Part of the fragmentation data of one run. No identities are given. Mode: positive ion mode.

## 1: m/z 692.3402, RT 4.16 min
m/z (Th)	height
86.102	0.20
110.074	0.15
129.105	0.10
130.069	1.00
131.073	0.10
147.115	0.33
159.094	0.83
160.098	0.10
187.087	0.17
187.147	0.23
215.139	0.12
229.118	0.17
235.119	0.35
246.124	0.11
260.197	0.26
274.119	0.12
330.167	0.09
343.154	0.09
345.103	0.09
373.278	0.21
436.195	0.10
442.185	0.11
450.194	0.09
458.190	0.13
500.716	0.10
504.317	0.19
617.405	0.12
626.267	0.17

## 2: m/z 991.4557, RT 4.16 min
m/z (Th)	height
120.086	0.11
147.115	0.14
218.155	0.13
225.076	0.11
245.193	0.10
257.152	0.09
283.141	0.13
332.202	0.13
389.214	0.36
392.187	0.10
426.154	0.13
460.252	0.10
513.209	0.09
520.252	0.45
521.256	0.11
556.307	0.10
565.404	0.17
634.335	0.10
668.386	0.15
704.383	0.17
791.408	0.14
831.467	0.18
987.538	0.11
988.510	0.12
988.549	0.16
989.510	0.15
989.573	0.16
991.466	1.00

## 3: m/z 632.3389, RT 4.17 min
m/z (Th)	height
86.103	0.20
116.072	0.08
120.082	0.17
147.115	0.13
173.129	0.14
183.115	0.29
200.138	0.28
201.127	0.23
204.136	0.08
211.107	0.35
212.103	0.34
215.103	0.08
228.135	1.00
229.137	0.18
229.154	0.20
247.106	0.10
263.138	0.12
277.118	0.08
351.199	0.19
352.204	0.09
358.161	0.09
359.171	0.18
407.193	0.09
466.228	0.23
518.775	0.25
519.283	0.11
519.774	0.08
565.297	0.11

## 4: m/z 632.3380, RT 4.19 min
m/z (Th)	height
116.074	0.10
120.086	0.15
136.075	0.10
147.113	0.14
173.129	0.10
183.112	0.17
184.111	0.10
185.163	0.10
200.136	0.25
201.123	0.22
204.135	0.16
211.105	0.20
212.101	0.34
228.133	1.00
229.133	0.09
229.158	0.18
237.127	0.09
245.094	0.09
249.130	0.09
301.118	0.10
325.183	0.09
351.202	0.17
466.224	0.20
518.777	0.17
519.283	0.10
519.772	0.11
565.302	0.12
630.370	0.13

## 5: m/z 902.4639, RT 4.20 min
m/z (Th)	height
101.075	0.05
102.062	0.06
183.140	0.06
187.109	0.07
204.096	0.06
229.151	0.07
243.084	0.05
258.110	0.05
263.147	0.05
270.111	0.06
301.182	0.06
355.166	0.07
357.212	1.00
358.210	0.19
361.243	0.07
373.138	0.06
374.223	0.05
414.199	0.05
470.297	0.10
484.287	0.05
490.318	0.05
628.344	0.06
638.308	0.05
691.373	0.07
701.315	0.05
899.426	0.06
900.447	0.09
902.451	0.08

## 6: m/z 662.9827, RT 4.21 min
m/z (Th)	height
86.102	0.14
102.058	0.08
119.084	0.39
120.082	0.08
136.076	0.10
157.136	0.11
158.137	0.07
178.049	0.07
185.130	0.14
186.090	0.10
187.141	0.10
195.077	0.27
199.183	0.06
201.126	0.12
212.104	0.17
228.132	0.07
229.154	0.15
230.113	1.00
231.120	0.14
263.140	0.08
286.170	0.08
294.180	0.10
303.168	0.07
314.136	0.11
367.234	0.18
443.179	0.09
572.211	0.07
661.319	0.08

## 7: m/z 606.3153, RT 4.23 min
m/z (Th)	height
86.100	0.10
107.053	0.08
110.077	0.09
120.086	0.10
136.077	0.12
185.167	0.07
187.144	0.08
199.179	0.10
201.091	0.07
206.117	1.00
207.120	0.13
213.161	0.11
234.115	0.08
235.111	0.08
236.127	0.11
263.144	0.08
277.189	0.71
278.196	0.17
293.180	0.14
328.190	0.07
348.194	0.08
359.156	0.12
440.250	0.56
441.256	0.22
442.272	0.10
458.265	0.43
459.272	0.12
466.216	0.07

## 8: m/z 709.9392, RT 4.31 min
m/z (Th)	height
86.102	0.09
129.105	0.04
143.120	0.06
171.114	0.04
173.130	0.04
183.158	0.03
186.124	0.12
212.103	0.05
214.118	1.00
215.122	0.17
227.171	0.06
244.166	0.33
245.167	0.04
263.139	0.04
279.161	0.04
282.181	0.06
299.204	0.24
325.183	0.05
326.178	0.04
327.204	0.42
331.076	0.04
357.249	0.04
470.330	0.10
539.251	0.04
546.848	0.12
547.342	0.11
707.336	0.04
708.395	0.04

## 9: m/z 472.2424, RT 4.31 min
m/z (Th)	height
110.076	0.05
120.085	0.03
124.080	0.07
129.109	0.02
135.093	0.02
136.081	0.04
156.079	0.04
157.081	0.07
162.058	0.02
168.061	0.05
180.103	1.00
181.105	0.10
182.091	0.02
185.111	0.02
289.174	0.02
303.162	0.07
345.146	0.02
347.155	0.10

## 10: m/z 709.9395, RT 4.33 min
m/z (Th)	height
120.087	0.06
143.120	0.05
173.132	0.06
183.118	0.09
183.161	0.06
185.128	0.09
186.125	0.06
187.105	0.08
211.150	0.07
214.119	1.00
215.123	0.21
226.159	0.06
227.100	0.05
229.155	0.09
244.166	0.27
258.104	0.10
261.164	0.06
299.208	0.27
302.151	0.06
325.186	0.11
327.200	0.46
328.203	0.14
357.236	0.08
416.225	0.07
546.841	0.09
547.342	0.10
707.374	0.06
708.361	0.06

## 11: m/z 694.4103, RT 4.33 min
m/z (Th)	height
86.103	0.08
104.056	0.08
120.084	0.10
187.076	0.08
199.181	0.50
201.122	0.14
211.147	0.06
225.126	0.07
227.176	1.00
228.180	0.08
229.116	0.07
242.147	0.32
260.200	0.07
284.200	0.08
293.150	0.06
294.179	0.12
311.223	0.06
340.254	0.25
348.201	0.06
356.224	0.07
456.237	0.07
468.313	0.10
543.311	0.06
557.349	0.10
581.327	0.08
675.320	0.06
691.365	0.09
692.371	0.12

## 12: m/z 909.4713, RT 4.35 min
m/z (Th)	height
167.068	0.08
173.129	0.10
201.121	0.06
215.137	0.06
226.120	0.09
232.142	0.06
237.128	0.09
244.129	0.06
263.103	0.09
263.136	0.20
264.144	0.07
293.202	0.08
332.117	0.06
341.192	0.06
365.177	0.13
371.227	1.00
372.233	0.09
441.193	0.07
472.242	0.07
480.274	0.28
481.282	0.07
494.192	0.06
501.296	0.07
505.220	0.06
547.240	0.06
642.344	0.08
746.371	0.09
784.392	0.06

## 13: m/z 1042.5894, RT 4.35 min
m/z (Th)	height
126.025	0.06
167.071	0.04
173.126	0.06
199.999	0.04
201.123	0.08
346.151	0.04
388.184	0.04
457.272	0.06
462.270	0.07
480.276	0.27
482.273	0.04
498.280	0.08
503.278	0.04
532.268	0.04
545.284	0.04
560.306	0.04
579.350	0.04
788.363	0.04
868.439	0.04
954.950	0.04
1010.451	0.05
1037.798	0.04
1039.517	0.04
1039.577	0.04
1040.004	0.04
1040.063	0.04
1040.529	0.13
1042.599	1.00

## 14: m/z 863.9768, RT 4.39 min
m/z (Th)	height
173.129	0.14
213.160	0.10
214.157	0.10
215.137	0.13
218.152	0.15
242.152	0.45
304.171	0.12
332.188	0.09
338.206	0.09
355.234	0.33
356.239	0.10
389.215	0.33
466.272	0.30
483.289	0.26
536.281	0.16
536.320	0.11
537.312	0.27
539.310	0.10
554.326	0.10
607.319	0.11
609.319	0.10
623.345	0.12
651.335	0.11
668.371	0.27
736.373	0.09
850.452	0.10
862.438	0.10
863.976	1.00

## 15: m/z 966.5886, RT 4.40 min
m/z (Th)	height
173.125	0.11
244.166	0.69
314.197	0.08
357.252	0.27
358.254	0.08
385.234	0.12
386.250	0.09
417.332	0.10
480.289	0.10
495.284	0.11
498.269	0.11
513.299	0.21
514.314	0.11
518.245	0.11
538.267	0.07
570.325	0.16
590.307	0.09
708.381	0.08
726.412	0.26
727.411	0.25
822.463	0.10
839.500	0.38
840.504	0.17
841.498	0.10
923.474	0.08
963.577	0.07
964.486	0.08
966.596	1.00

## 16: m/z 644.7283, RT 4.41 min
m/z (Th)	height
86.102	0.32
120.085	0.16
147.116	0.15
157.135	0.17
184.112	0.16
185.130	0.25
201.122	0.23
212.104	0.58
215.139	0.17
229.121	0.21
244.164	1.00
245.167	0.24
256.163	0.14
284.200	0.14
296.196	0.29
297.150	0.14
314.198	0.13
325.185	0.27
357.247	0.24
412.253	0.14
453.242	0.14
470.337	0.14
509.294	0.14
546.844	0.14
609.327	0.16
625.337	0.16
640.440	0.41
641.435	0.17

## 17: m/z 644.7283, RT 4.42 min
m/z (Th)	height
86.101	0.17
173.132	0.17
185.129	0.10
201.125	0.29
212.103	0.50
215.140	0.10
244.165	1.00
245.172	0.10
296.195	0.33
313.189	0.09
325.187	0.23
357.247	0.32
385.244	0.17
386.247	0.10
412.253	0.10
413.213	0.09
453.246	0.11
470.334	0.12
513.298	0.19
526.296	0.12
527.319	0.08
546.843	0.35
547.346	0.23
569.405	0.11
623.340	0.08
627.340	0.23
640.438	0.38
641.436	0.10

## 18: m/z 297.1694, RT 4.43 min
m/z (Th)	height
96.085	0.15
107.053	0.14
107.089	0.07
110.063	0.20
111.069	0.09
120.081	0.13
121.094	0.07
124.079	0.50
125.085	0.29
126.095	0.18
136.079	0.14
148.079	0.07
162.093	0.07
164.073	0.39
166.087	0.19
179.098	0.14
180.101	0.22
211.123	0.33
212.132	0.22
224.133	0.07
225.141	0.29
256.114	0.07
265.133	0.07
270.139	0.09
271.144	0.32
283.143	0.22
284.148	0.07
285.160	1.00

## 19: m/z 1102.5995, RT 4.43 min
m/z (Th)	height
116.076	0.08
200.146	0.07
230.168	0.06
256.129	0.06
269.147	0.08
272.182	0.09
293.219	0.07
366.142	0.18
406.288	0.13
456.179	0.06
489.303	0.07
490.306	0.07
501.181	0.07
591.325	0.44
592.311	0.07
592.371	0.07
593.330	1.00
594.333	0.17
614.340	0.07
615.318	0.07
778.347	0.06
964.805	0.07
1076.177	0.08
1085.068	0.06
1090.673	0.07
1099.062	0.08
1099.572	0.06
1100.491	0.09

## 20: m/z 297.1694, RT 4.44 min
m/z (Th)	height
80.058	0.06
95.090	0.05
106.071	0.10
107.052	0.07
110.064	0.23
124.079	0.33
125.087	0.12
126.095	0.14
132.092	0.05
134.099	0.07
136.078	0.15
152.069	0.06
164.072	0.18
178.086	0.07
179.095	0.05
180.101	0.09
211.125	0.24
212.130	0.27
224.132	0.12
225.140	0.20
226.142	0.09
269.127	0.09
270.134	0.12
271.147	0.15
272.140	0.08
283.145	0.15
285.158	1.00
286.159	0.09

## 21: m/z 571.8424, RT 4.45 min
m/z (Th)	height
86.101	0.51
120.081	0.20
159.079	0.17
175.122	0.33
187.108	0.12
187.146	0.11
199.182	0.84
200.185	0.30
201.122	0.14
227.175	1.00
229.123	0.26
263.140	0.39
267.134	0.11
283.160	0.17
293.145	0.22
311.158	0.20
312.195	0.17
342.196	0.44
343.202	0.18
364.173	0.15
383.191	0.12
401.198	0.17
403.227	0.17
425.238	0.11
427.289	0.15
516.323	0.22
552.334	0.11
569.346	0.12

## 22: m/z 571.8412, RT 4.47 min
m/z (Th)	height
86.102	0.21
116.076	0.10
120.083	0.10
175.120	0.17
199.181	1.00
200.179	0.15
201.124	0.11
215.139	0.17
226.120	0.13
227.175	0.20
229.118	0.14
258.107	0.09
263.142	0.24
265.151	0.21
266.157	0.08
283.162	0.25
284.159	0.07
293.150	0.14
298.218	0.08
311.163	0.25
312.183	0.09
342.199	0.56
343.205	0.11
403.224	0.12
425.237	0.08
427.289	0.08
455.291	0.07
554.332	0.08

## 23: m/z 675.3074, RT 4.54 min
m/z (Th)	height
84.087	0.03
86.105	0.03
120.085	0.06
129.104	0.04
130.069	0.07
136.075	0.04
159.093	0.06
166.091	0.04
173.128	0.02
179.095	0.03
180.103	0.67
181.108	0.09
187.144	0.07
201.123	0.04
215.139	0.05
217.083	0.03
229.120	0.03
260.197	0.03
263.137	0.04
303.166	0.06
305.182	0.05
383.126	1.00
384.130	0.21
385.129	0.05
399.220	0.02
470.265	0.11
471.270	0.05
512.306	0.03

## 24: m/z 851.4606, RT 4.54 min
m/z (Th)	height
86.101	0.07
116.076	0.12
120.084	0.13
159.098	0.07
169.099	0.12
213.158	0.13
226.114	0.09
235.107	0.07
244.131	0.09
245.128	0.06
245.191	0.10
263.134	0.07
275.117	0.06
282.184	0.17
284.192	0.06
300.214	0.08
358.197	0.10
360.188	0.07
383.259	0.11
411.198	0.19
413.272	1.00
414.279	0.21
460.220	0.13
573.292	0.06
607.295	0.15
720.366	0.13
808.001	0.16
851.457	0.21

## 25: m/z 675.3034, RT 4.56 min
m/z (Th)	height
86.099	0.07
124.081	0.03
130.067	0.05
136.081	0.03
159.092	0.07
165.055	0.03
169.138	0.03
170.063	0.03
180.103	0.88
181.113	0.07
184.108	0.03
187.144	0.06
215.141	0.05
231.102	0.03
243.144	0.04
303.164	0.04
305.182	0.06
311.180	0.03
330.119	0.03
334.158	0.03
383.126	1.00
384.127	0.23
385.124	0.06
397.248	0.04
431.254	0.03
468.237	0.04
470.262	0.15
471.279	0.03

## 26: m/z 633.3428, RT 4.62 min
m/z (Th)	height
86.102	0.13
116.079	0.07
136.081	0.11
173.026	0.06
180.101	0.17
181.135	0.06
211.145	0.07
213.127	0.07
215.138	0.08
226.166	0.06
227.184	0.06
229.155	0.08
249.110	0.07
249.157	0.06
263.143	0.07
264.070	0.07
264.122	1.00
265.123	0.15
329.145	0.08
334.166	0.06
355.264	0.06
367.209	0.08
377.205	0.40
379.185	0.09
380.177	0.06
405.204	0.21
406.199	0.06
507.466	0.07

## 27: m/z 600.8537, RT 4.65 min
m/z (Th)	height
86.100	0.12
141.068	0.11
143.120	0.22
147.115	0.17
159.080	0.10
171.115	0.12
187.072	0.47
242.149	0.15
244.092	1.00
245.095	0.14
258.144	0.12
270.179	0.16
278.156	0.15
286.139	0.21
311.169	0.50
315.129	0.09
329.182	0.54
339.167	0.20
355.240	0.09
357.177	0.41
383.189	0.09
383.265	0.12
391.234	0.30
400.220	0.17
410.205	0.12
428.212	0.28
541.295	0.13
547.326	0.33

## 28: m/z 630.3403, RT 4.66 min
m/z (Th)	height
86.103	0.23
120.080	0.17
130.051	0.12
136.080	0.13
143.128	0.13
173.131	0.13
185.167	1.00
186.170	0.14
201.116	0.13
213.160	0.27
215.141	0.10
229.161	0.16
264.101	0.11
291.163	0.11
292.156	0.10
303.159	0.11
318.134	0.12
327.129	0.17
329.146	0.11
375.182	0.11
403.184	0.11
405.210	0.16
452.241	0.10
516.271	0.14
529.204	0.14
546.327	0.10
614.306	0.11
628.302	0.11

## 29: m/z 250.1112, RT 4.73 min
m/z (Th)	height
104.971	0.04
107.041	0.12
109.053	0.12
125.007	0.04
130.045	0.05
131.085	0.04
134.049	0.68
135.046	0.17
135.133	0.05
150.004	0.13
151.010	0.08
157.102	0.05
164.992	0.07
165.026	0.32
167.031	0.07
182.052	1.00
183.052	0.10
184.042	0.05
206.089	0.05

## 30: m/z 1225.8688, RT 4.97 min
m/z (Th)	height
355.261	0.08
373.272	0.26
374.275	0.07
391.282	0.22
392.285	0.06
409.293	0.12
410.297	0.03
817.581	1.00
818.585	0.51
819.588	0.15
820.591	0.03

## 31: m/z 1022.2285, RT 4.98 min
m/z (Th)	height
355.261	0.33
356.263	0.08
373.272	1.00
374.276	0.27
375.280	0.04
391.282	0.48
392.286	0.14
393.292	0.02
409.292	0.19
410.299	0.04
817.581	0.47
818.586	0.29
819.593	0.10
820.587	0.02

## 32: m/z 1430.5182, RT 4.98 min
m/z (Th)	height
355.261	0.04
373.274	0.07
374.274	0.04
391.283	0.07
392.288	0.02
409.291	0.03
817.582	1.00
818.585	0.53
819.587	0.15
820.590	0.03
1225.868	0.04
1226.885	0.03

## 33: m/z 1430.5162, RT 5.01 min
m/z (Th)	height
204.083	0.04
356.272	0.04
371.103	0.03
373.269	0.27
374.279	0.07
391.280	0.08
392.287	0.04
395.298	0.11
407.271	0.09
409.293	0.04
411.233	0.03
426.324	0.06
618.251	0.03
799.567	0.03
815.556	0.05
816.578	0.03
817.409	0.04
817.582	1.00
818.583	0.55
819.515	0.04
819.599	0.17
820.596	0.04
1021.591	0.03
1106.519	0.03
1155.591	0.03
1225.877	0.05
1296.915	0.03
1366.791	0.03

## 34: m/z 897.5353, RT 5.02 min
m/z (Th)	height
159.118	0.02
180.105	0.02
229.161	0.02
319.242	0.02
337.251	0.06
355.261	0.67
356.267	0.21
359.253	0.02
371.255	0.05
372.271	0.03
373.271	1.00
374.277	0.24
375.227	0.04
375.277	0.04
389.269	0.04
391.239	0.02
391.284	0.14
392.286	0.04
395.295	0.03
431.267	0.02
453.240	0.02
471.241	0.03
489.319	0.03
512.268	0.04
799.580	0.02

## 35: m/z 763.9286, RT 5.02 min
m/z (Th)	height
147.114	0.08
185.133	0.09
201.121	0.15
229.119	0.22
276.157	0.11
298.216	0.08
300.153	1.00
301.153	0.14
353.231	0.09
355.244	0.27
356.254	0.12
359.179	0.08
373.270	0.26
379.294	0.09
385.241	0.15
392.277	0.07
413.239	0.54
414.242	0.15
472.277	0.35
498.319	0.10
526.326	0.46
527.323	0.21
587.302	0.19
612.413	0.12
639.411	0.31
640.420	0.07
700.387	0.14
763.920	0.11

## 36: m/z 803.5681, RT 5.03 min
m/z (Th)	height
195.140	0.02
231.141	0.03
232.143	0.03
253.154	0.02
277.216	0.05
281.226	0.02
295.231	0.03
319.250	0.03
323.237	0.05
324.240	0.02
337.248	0.03
341.246	1.00
342.251	0.26
343.249	0.04
355.261	0.09
356.260	0.05
359.183	0.03
359.258	0.52
360.259	0.19
373.272	0.13
374.279	0.05
377.271	0.07
393.083	0.02
395.291	0.13
396.294	0.05
397.304	0.04
512.270	0.03
593.332	0.03

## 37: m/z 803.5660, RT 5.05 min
m/z (Th)	height
129.064	0.05
159.117	0.05
173.132	0.04
185.167	0.04
189.110	0.04
277.213	0.07
295.225	0.09
305.178	0.04
311.196	0.05
323.235	0.11
341.244	1.00
342.248	0.14
343.247	0.05
355.262	0.24
356.267	0.11
357.166	0.04
359.255	0.37
360.263	0.12
364.296	0.05
373.273	0.25
374.271	0.12
377.270	0.09
381.310	0.04
391.280	0.06
393.216	0.06
395.289	0.16
400.262	0.05
594.342	0.04

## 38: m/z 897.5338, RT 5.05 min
m/z (Th)	height
173.136	0.02
177.054	0.02
229.160	0.02
303.170	0.03
319.242	0.02
337.259	0.06
355.263	0.66
356.267	0.22
371.263	0.03
373.212	0.03
373.274	1.00
374.277	0.22
375.280	0.05
389.275	0.05
391.282	0.08
473.347	0.03
487.300	0.02
490.277	0.02

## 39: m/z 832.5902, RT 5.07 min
m/z (Th)	height
245.152	0.05
271.170	0.05
272.174	0.02
297.183	0.02
335.236	0.12
336.236	0.03
337.251	0.03
353.245	1.00
354.248	0.25
355.261	0.29
356.267	0.06
371.257	0.42
372.260	0.21
373.270	0.60
374.273	0.15
389.267	0.99
390.270	0.17
391.284	0.11
392.286	0.04
407.279	0.14
408.281	0.03
424.305	0.66
425.308	0.19
426.316	0.11
427.324	0.02
429.257	0.16
431.273	0.03
447.271	0.08

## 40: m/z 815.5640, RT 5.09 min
m/z (Th)	height
159.118	0.04
195.138	0.02
245.153	0.07
271.170	0.07
307.241	0.04
317.225	0.03
335.236	0.17
336.236	0.06
337.254	0.08
338.256	0.02
343.262	0.03
353.246	0.79
354.248	0.24
355.261	1.00
356.265	0.23
357.269	0.04
361.283	0.03
371.256	0.46
372.261	0.12
373.273	0.96
374.275	0.18
375.276	0.03
379.294	0.05
389.267	0.48
390.270	0.14
391.280	0.09
407.277	0.31
408.279	0.10

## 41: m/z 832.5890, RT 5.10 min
m/z (Th)	height
271.171	0.04
335.233	0.13
337.250	0.09
353.248	0.66
354.248	0.16
355.261	0.16
356.265	0.06
361.287	0.10
371.257	0.44
372.256	0.11
373.275	0.40
374.269	0.06
379.293	0.20
380.299	0.04
389.268	1.00
390.269	0.24
391.277	0.05
407.277	0.94
408.282	0.25
409.285	0.04
424.303	0.44
425.302	0.09
426.322	0.09
427.268	0.05
429.257	0.53
430.262	0.12
431.267	0.05
447.283	0.06

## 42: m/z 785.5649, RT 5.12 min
m/z (Th)	height
86.100	0.04
177.059	0.02
222.137	0.02
344.255	0.05
361.282	0.48
362.239	0.03
362.286	0.11
365.319	0.05
377.233	0.03
379.294	1.00
380.296	0.25
381.300	0.05
408.234	0.02

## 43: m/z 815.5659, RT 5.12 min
m/z (Th)	height
147.118	0.03
161.139	0.03
175.115	0.04
193.126	0.04
211.145	0.03
213.156	0.04
245.152	0.06
271.167	0.06
319.234	0.04
335.232	0.07
337.250	0.07
353.247	0.36
354.246	0.12
355.261	1.00
356.267	0.19
361.284	0.06
371.258	0.28
372.261	0.08
373.271	0.93
374.273	0.16
379.291	0.06
389.267	0.28
390.268	0.09
391.279	0.13
392.290	0.03
407.277	0.14
408.280	0.04
513.293	0.04

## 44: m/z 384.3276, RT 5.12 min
m/z (Th)	height
77.045	0.15
81.075	0.09
91.058	0.13
93.075	0.12
95.089	0.21
98.064	0.10
105.075	0.22
107.092	0.10
119.090	0.19
121.104	0.13
131.090	0.09
133.104	0.14
140.112	0.08
142.089	0.09
147.120	0.10
157.102	0.20
161.135	0.08
185.134	0.09
189.166	0.09
206.063	0.12
210.181	0.08
231.217	0.09
259.203	0.09
330.277	0.09
348.290	1.00
349.289	0.29
350.291	0.08
365.314	0.45

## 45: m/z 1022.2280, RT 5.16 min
m/z (Th)	height
355.262	0.09
356.265	0.02
373.272	0.50
374.275	0.13
375.275	0.02
391.282	1.00
392.286	0.25
393.289	0.04
799.570	0.02
817.581	0.59
818.585	0.29
819.587	0.09

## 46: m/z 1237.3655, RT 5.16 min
m/z (Th)	height
244.137	0.04
355.260	0.03
373.275	0.39
374.275	0.07
389.262	0.06
391.283	0.56
392.287	0.19
424.311	0.07
425.293	0.05
426.319	0.89
427.316	0.13
428.336	0.03
429.327	0.03
431.269	0.21
432.283	0.09
817.575	1.00
818.588	0.88
819.586	0.23
820.588	0.09
828.378	0.03
831.560	0.03
833.558	0.04
834.602	0.08
835.619	0.07
839.477	0.05
839.557	0.53
840.567	0.28
841.579	0.04

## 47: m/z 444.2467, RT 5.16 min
m/z (Th)	height
80.056	0.06
96.084	0.05
107.089	0.03
112.079	0.03
120.084	0.05
122.064	0.15
133.105	0.02
138.094	1.00
139.096	0.09
140.109	0.14
149.095	0.04
156.104	0.02
168.104	0.03
179.158	0.05
192.104	0.02
207.147	0.14
208.155	0.02
223.189	0.04
228.047	0.03
235.147	0.04
251.175	0.27

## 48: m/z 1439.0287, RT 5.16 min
m/z (Th)	height
373.269	0.04
374.273	0.02
391.281	0.10
392.287	0.03
426.319	0.31
427.322	0.10
815.555	0.03
817.465	0.02
817.580	1.00
818.584	0.45
819.583	0.14
820.584	0.03
834.606	0.15
835.619	0.05
836.618	0.03
839.561	0.27
840.569	0.13
841.572	0.03

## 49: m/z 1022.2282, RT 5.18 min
m/z (Th)	height
355.261	0.09
373.271	0.46
374.275	0.12
391.282	1.00
392.285	0.25
393.288	0.03
817.581	0.45
818.583	0.24
819.585	0.08

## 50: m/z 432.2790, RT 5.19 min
m/z (Th)	height
109.105	0.24
119.091	0.34
133.104	0.27
135.120	0.37
143.088	0.31
145.102	0.60
147.118	0.50
148.125	0.47
149.096	0.29
159.119	0.91
161.134	0.86
163.111	0.27
167.103	0.31
173.136	0.55
175.148	0.35
177.128	0.44
183.117	0.33
189.126	0.30
195.140	0.69
199.149	0.41
207.135	0.25
213.162	0.33
225.163	0.44
273.186	0.27
337.255	0.57
355.267	1.00
356.261	0.28
432.275	0.62

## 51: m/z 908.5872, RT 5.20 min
m/z (Th)	height
104.114	0.02
120.085	0.03
126.026	0.03
129.105	0.03
304.142	0.03
321.259	0.03
339.266	0.04
355.277	0.03
356.259	0.02
369.184	0.02
373.264	0.04
391.261	0.02
431.286	0.03
464.280	1.00
465.285	0.33
466.279	0.08
481.299	0.03
482.293	0.28
483.292	0.08
484.301	0.04
500.300	0.35
501.244	0.03
501.306	0.10
502.307	0.04
503.340	0.05
504.314	0.03
519.250	0.02
577.306	0.02

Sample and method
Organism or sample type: Mus musculus
MS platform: maXis 4G
Preparation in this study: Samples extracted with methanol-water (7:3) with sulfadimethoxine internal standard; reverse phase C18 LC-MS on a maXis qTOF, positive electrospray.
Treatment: taurocholic acid gavage
Extract: methanol-water (7:3)
Material: caecum
Dataset: Bile acids gavage experiment
Keywords: bile acids, mice
